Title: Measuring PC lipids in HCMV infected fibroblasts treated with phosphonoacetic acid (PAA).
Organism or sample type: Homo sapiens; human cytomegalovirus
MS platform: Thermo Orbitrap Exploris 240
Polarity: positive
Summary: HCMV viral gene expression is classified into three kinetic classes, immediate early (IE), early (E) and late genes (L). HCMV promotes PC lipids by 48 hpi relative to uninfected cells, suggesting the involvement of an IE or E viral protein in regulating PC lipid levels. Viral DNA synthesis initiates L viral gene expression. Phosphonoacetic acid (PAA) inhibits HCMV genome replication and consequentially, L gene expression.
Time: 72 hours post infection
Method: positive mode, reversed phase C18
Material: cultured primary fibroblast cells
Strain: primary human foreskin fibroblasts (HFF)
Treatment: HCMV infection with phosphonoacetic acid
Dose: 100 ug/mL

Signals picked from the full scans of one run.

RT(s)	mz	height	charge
1005	530.4201	8.6e4	-
1005	908.2586	7.4e4	-
1005	310.9128	6.1e4	-
1006	498.2435	7.2e4	-
1006	227.2063	6.8e4	-
1007	485.4672	8.0e4	-
1007	298.2113	6.5e4	-
1008	453.4779	9.1e4	-
1008	238.1025	8.1e4	-
1008	237.1961	7.0e4	-
1011	489.3128	1.0e5	-
1011	230.2114	6.5e4	-
1012	236.1725	8.9e4	-
1012	680.7033	8.5e4	-
1012	804.6038	8.2e4	-
1012	584.4726	7.7e4	-
1012	431.3925	7.7e4	-
1013	531.4622	8.3e4	-
1013	311.2944	7.9e4	-
1013	544.1378	7.1e4	-
1014	561.4340	8.2e4	-
1014	578.4413	7.9e4	-
1014	610.6248	6.8e4	-
1015	468.0052	6.6e4	-
1016	576.2969	7.4e4	-
1017	207.1856	8.5e4	-
1017	558.4515	8.1e4	-
1018	217.1071	9.5e4	-
1019	536.1652	8.4e4	-
1019	507.4235	7.7e4	-
1019	482.0203	7.6e4	-
1019	362.9264	6.8e4	-
1021	872.6511	1.3e5	-
1021	705.4207	1.0e5	-
1021	614.4833	9.4e4	-
1021	306.2905	8.6e4	-
1021	485.4672	8.0e4	-
1021	685.4354	6.9e4	-
1022	562.2814	7.3e4	-
1023	592.4571	8.6e4	-
1023	687.2009	8.3e4	-
1023	237.1961	6.9e4	-
1024	907.2601	8.6e4	-
1024	733.4512	6.8e4	-
1025	612.1813	6.2e4	-
1026	298.2113	7.0e4	-
1026	452.3942	6.3e4	-
1027	238.1025	8.3e4	-
1027	488.8720	8.0e4	-
1028	512.4154	9.4e4	-
1028	520.4359	9.1e4	-
1028	221.1172	9.1e4	-
1028	209.0810	7.7e4	-
1028	642.5662	6.1e4	-
1029	575.1752	8.9e4	-
1029	236.1726	6.3e4	-
1030	540.4468	9.9e4	-
1030	422.3265	8.2e4	-
1030	700.2527	7.8e4	-
1030	243.9415	7.1e4	-
1030	561.4334	6.7e4	-
1031	691.4049	7.6e4	-
1031	576.2973	6.3e4	-
1034	908.2584	8.8e4	-
1034	612.1817	8.8e4	-
1034	707.4909	6.6e4	-
1035	560.4308	1.8e5	-
1035	515.8911	6.8e4	-
1035	712.4862	6.4e4	-
1037	311.2344	1.4e5	-
1037	562.4018	1.3e5	-
1037	862.6469	8.0e4	-
1037	531.4621	7.5e4	-
1037	266.2227	6.6e4	-
1037	482.0206	6.5e4	-
1038	596.6086	9.2e4	-
1039	431.2378	6.7e4	-
1041	691.4054	8.3e4	-
1042	211.1935	1.2e5	-
1042	626.2821	1.0e5	-
1042	230.2114	8.1e4	-
1042	451.3752	8.0e4	-
1043	707.4913	8.3e4	-
1043	217.1070	8.0e4	-
1043	438.3785	7.5e4	-
1044	687.2019	8.9e4	-
1044	227.2064	6.3e4	-
1045	209.1649	6.7e4	-
1045	244.2272	6.7e4	-
1045	473.4391	6.4e4	-
1045	591.4808	6.1e4	-
1046	251.1642	6.9e4	-
1046	675.1477	6.7e4	-
1046	498.2431	6.2e4	-
1048	610.6244	8.3e4	-
1048	556.2548	6.8e4	-
1049	804.6042	8.4e4	-
1049	306.2904	8.0e4	-
1049	545.4392	6.9e4	-
1050	317.2410	6.1e5	1
1050	733.4519	8.5e4	-
1050	644.4937	6.7e4	-
1051	526.4310	1.3e5	-
1051	496.4196	1.3e5	-
1051	226.1590	6.2e4	-
1052	908.2582	8.2e4	-
1052	547.4185	8.0e4	-
1052	467.3823	7.7e4	-
1052	209.0808	7.6e4	-
1053	443.2193	8.0e4	-
1053	779.5566	6.5e4	-
1054	506.4200	2.2e5	-
1054	234.1852	6.9e4	-
1055	520.4358	9.2e4	-
1056	220.2060	8.7e4	-
1056	564.4256	6.4e4	-
1057	394.3467	6.6e4	-
1058	780.5685	8.7e4	-
1059	762.2182	9.0e4	-
1060	600.4672	6.5e4	-
1061	300.0722	8.5e4	-
1061	561.4340	7.3e4	-
1062	719.4360	9.1e4	-
1062	438.3787	7.1e4	-
1063	712.4855	9.5e4	-
1063	574.4462	9.1e4	-
1063	298.2113	6.6e4	-
1064	778.5539	1.2e5	-
1064	575.1746	8.7e4	-
1064	556.4418	8.1e4	-
1064	304.2287	7.5e4	-
1064	498.2434	7.4e4	-
1065	468.0049	1.1e5	-
1065	240.2323	9.3e4	-
1066	467.4934	1.0e5	-
1067	680.7027	8.9e4	-
1067	547.4186	8.3e4	-
1068	820.5217	1.5e5	-
1069	266.2227	7.4e4	-
1070	251.1641	6.3e4	-
1071	815.5843	8.1e4	-
1071	564.4258	6.8e4	-
1072	593.5977	1.0e5	-
1073	236.1726	7.2e4	-
1074	862.6474	1.3e5	-
1075	237.1961	8.3e4	-
1076	558.4517	8.2e4	-
1076	352.8975	7.1e4	-
1077	207.1856	9.3e4	-
1077	389.2682	7.2e4	-
1077	600.4675	7.1e4	-
1077	779.5569	6.7e4	-
1077	217.1071	6.6e4	-
1078	544.1373	8.2e4	-
1078	592.4571	7.7e4	-
1078	644.4938	6.1e4	-
1078	726.5026	1.4e5	-
1078	489.3128	9.5e4	-
1078	907.2596	9.3e4	-
1078	215.2198	7.7e4	-
1078	224.0869	7.5e4	-
1079	562.4464	1.1e5	-
1079	738.5497	9.9e4	-
1079	545.4391	7.1e4	-
1080	209.0809	7.4e4	-
1081	238.1025	7.8e4	-
1081	540.4465	6.9e4	-
1081	658.5097	6.3e4	-
1082	530.4201	9.2e4	-
1082	258.2702	6.3e4	-
1083	733.4521	8.6e4	-
1083	700.2529	6.0e4	-
1084	712.4860	8.6e4	-
1084	431.2377	8.2e4	-
1084	236.1725	6.8e4	-
1085	578.4414	1.0e5	-
1085	815.5847	6.7e4	-
1085	311.2946	6.7e4	-
1085	241.2219	6.6e4	-
1086	394.3464	7.2e4	-
1087	545.4388	6.4e4	-
1088	556.4416	7.0e4	-
1088	481.8889	6.5e4	-
1089	705.4208	9.9e4	-
1089	800.5935	8.5e4	-
1089	575.1750	6.8e4	-
1090	625.2363	6.7e4	-
1091	220.2060	7.2e4	-
1091	501.4081	7.0e4	-
1091	340.3485	6.2e4	-
1092	324.2468	1.1e5	-
1093	600.4666	6.5e4	-
1094	561.4342	9.1e4	-
1096	562.2818	7.0e4	-
1096	691.4046	6.3e4	-
1098	532.4358	2.4e5	1
1098	468.3890	9.4e4	-
1098	257.1823	6.3e4	-
1098	230.2114	6.1e4	-
1100	719.4369	6.9e4	-
1100	675.1478	6.1e4	-
1101	556.4416	9.0e4	-
1101	589.1910	7.8e4	-
1101	536.1652	7.4e4	-
1102	566.8885	6.9e4	-
1102	471.4522	6.0e4	-
1104	626.2822	8.8e4	-
1104	520.4361	7.2e4	-
1104	547.4184	7.7e4	-
1104	556.2544	7.2e4	-
1104	298.2112	6.1e4	-
1105	210.1852	8.6e4	-
1105	576.2968	7.6e4	-
1105	707.4907	7.0e4	-
1106	680.7030	8.1e4	-
1108	234.1852	1.0e5	-
1108	558.4513	9.4e4	-
1109	451.3753	6.9e4	-
1109	468.0053	6.8e4	-
1110	467.4934	1.0e5	-
1111	549.2406	9.7e4	-
1111	700.2535	8.1e4	-
1111	512.4155	6.7e4	-
1113	575.1749	7.3e4	-
1114	289.2097	2.4e5	-
1114	300.0723	6.7e4	-
1114	548.3861	6.1e4	-
1115	227.2062	6.5e4	-
1116	561.1596	8.0e4	-
1116	600.4672	6.8e4	-
1116	311.2946	6.6e4	-
1117	738.5493	9.1e4	-
1117	556.4413	6.3e4	-
1118	257.1875	4.2e5	-
1118	236.1725	8.6e4	-
1119	213.2042	8.6e4	-
1119	779.5926	8.1e4	-
1119	712.4861	7.3e4	-
1119	573.8998	6.8e4	-
1119	220.2060	6.1e4	-
1120	872.6509	9.5e4	-
1120	733.4518	8.3e4	-
1120	237.1962	6.6e4	-
1121	300.0722	7.0e4	-
1121	244.2271	6.7e4	-
1121	584.4732	6.5e4	-
1122	564.4257	7.6e4	-
1123	355.0697	9.7e4	-
1123	379.9165	7.4e4	-
1124	438.3787	9.8e4	-
1124	340.3487	6.7e4	-
1124	470.8118	6.5e4	-
1125	298.2112	1.1e5	-
1126	544.1375	8.3e4	-
1126	217.1070	8.1e4	-
1126	240.2322	7.9e4	-
1127	225.2091	1.8e5	-
1127	352.8976	8.7e4	-
1128	566.8881	1.1e5	-
1129	545.4394	8.7e4	-
1129	547.4184	8.4e4	-
1129	562.2813	6.9e4	-
1129	908.2586	6.6e4	-
1130	238.1025	8.5e4	-
1130	394.3463	6.9e4	-
1130	548.2657	6.3e4	-
1132	699.2557	7.2e4	-
1133	556.4414	8.9e4	-
1133	216.1958	8.8e4	-
1133	266.2226	8.2e4	-
1134	719.4361	1.0e5	-
1135	691.4054	1.2e5	-
1136	352.8976	7.1e4	-
1136	556.2546	6.3e4	-
1137	419.3155	1.3e5	-
1137	306.2903	9.6e4	-
1137	471.4521	6.8e4	-
1137	779.5571	6.1e4	-
1139	489.3127	8.5e4	-
1141	521.7721	6.5e4	-
1141	544.1375	6.2e4	-
1142	558.4514	8.2e4	-
1142	252.2070	6.9e4	-
1143	724.5335	1.1e5	-
1143	907.2603	1.1e5	-
1143	379.9164	8.5e4	-
1143	363.9441	7.3e4	-
1144	610.6245	8.1e4	-
1144	680.7026	7.1e4	-
1145	208.2060	8.6e4	-
1145	862.6467	7.6e4	-
1145	687.2012	7.0e4	-
1145	564.4253	6.9e4	-
1146	550.2592	6.2e4	-
1146	612.1828	6.1e4	-
1147	206.1904	1.3e5	-
1147	514.8446	7.3e4	-
1147	304.2287	6.6e4	-
1148	220.2059	8.7e4	-
1148	591.4808	6.3e4	-
1149	545.4393	7.9e4	-
1150	211.1937	8.8e4	-
1150	677.3891	6.7e4	-
1151	520.4358	9.5e4	-
1152	835.2389	1.2e5	-
1152	691.4051	8.6e4	-
1152	547.4184	8.0e4	-
1153	538.5388	1.9e5	-
1153	236.1726	7.0e4	-
1154	544.4358	2.1e5	-
1154	240.2323	8.9e4	-
1154	738.5495	7.7e4	-
1154	507.4236	7.7e4	-
1155	490.3890	1.3e5	-
1155	544.1378	8.8e4	-
1156	614.4831	1.1e5	-
1157	561.4343	8.9e4	-
1157	533.4028	8.0e4	-
1158	217.1070	6.2e4	-
1158	906.2590	1.2e5	1
1158	707.4906	8.0e4	-
1158	512.4154	7.8e4	-
1159	762.2182	8.1e4	-
1159	575.1748	7.7e4	-
1159	536.1650	6.9e4	-
1159	700.2536	6.1e4	-
1160	221.1172	7.1e4	-
1161	570.4575	1.4e5	-
1161	453.3671	1.1e5	-
1161	468.0051	7.2e4	-
1161	468.3893	7.0e4	-
1161	545.4391	6.4e4	-
1161	262.1517	6.1e4	-
1162	546.4515	1.3e5	-
1162	872.6511	1.2e5	-
1163	210.1852	8.5e4	-
1163	547.4182	7.2e4	-
1163	471.4518	6.2e4	-
1164	248.0255	1.0e5	-
1165	562.4017	1.4e5	-
1165	533.4393	9.9e4	-
1165	467.4936	9.0e4	-
1165	422.3265	8.6e4	-
1166	202.1802	1.3e5	-
1166	694.7184	1.1e5	-
1166	556.4417	6.2e4	-
1167	610.6243	7.9e4	-
1167	363.9442	7.3e4	-
1167	702.8633	6.3e4	-
1168	352.8975	1.0e5	-
1168	300.0722	8.8e4	-
1168	584.4725	7.5e4	-
1168	564.4262	7.1e4	-
1168	471.7956	6.4e4	-
1169	578.4412	8.4e4	-
1169	306.2903	7.8e4	-
1170	612.1821	8.6e4	-
1170	574.4464	8.2e4	-
1171	699.2556	1.2e5	-
1171	596.6087	8.1e4	-
1171	515.8912	6.7e4	-
1171	531.8528	6.7e4	-
1171	262.0503	6.5e4	-
1171	408.7875	6.2e4	-
1173	705.4207	1.4e5	-
1173	468.0050	7.1e4	-
1174	496.4201	8.6e4	-
1174	691.4049	8.6e4	-
1174	687.2021	7.4e4	-
1174	491.3925	7.0e4	-
1175	908.2581	9.3e4	-
1175	593.5978	8.4e4	-
1175	575.1756	6.5e4	-
1176	266.2226	8.5e4	-
1176	712.4860	8.5e4	-
1176	561.4339	8.3e4	-
1176	234.1852	6.6e4	-
1176	226.1590	6.0e4	-
1177	640.2978	1.4e5	-
1177	298.2113	8.7e4	-
1178	297.2188	2.3e5	-
1178	453.7849	7.6e4	-
1178	800.5942	6.3e4	-
1179	217.1071	6.7e4	-
1180	533.4030	9.0e4	-
1180	512.4154	8.2e4	-
1180	780.5683	6.3e4	-
1182	220.2060	7.5e4	-
1183	738.5495	7.4e4	-
1183	422.3266	7.0e4	-
1184	473.4395	6.6e4	-
1184	408.7877	6.4e4	-
1184	213.2043	8.9e4	-
1184	544.1374	7.1e4	-
1184	804.6047	6.5e4	-
1185	520.4357	7.4e4	-
1185	800.5944	6.6e4	-
1186	472.4359	1.8e5	-
1187	862.6469	9.2e4	-
1187	707.4912	6.6e4	-
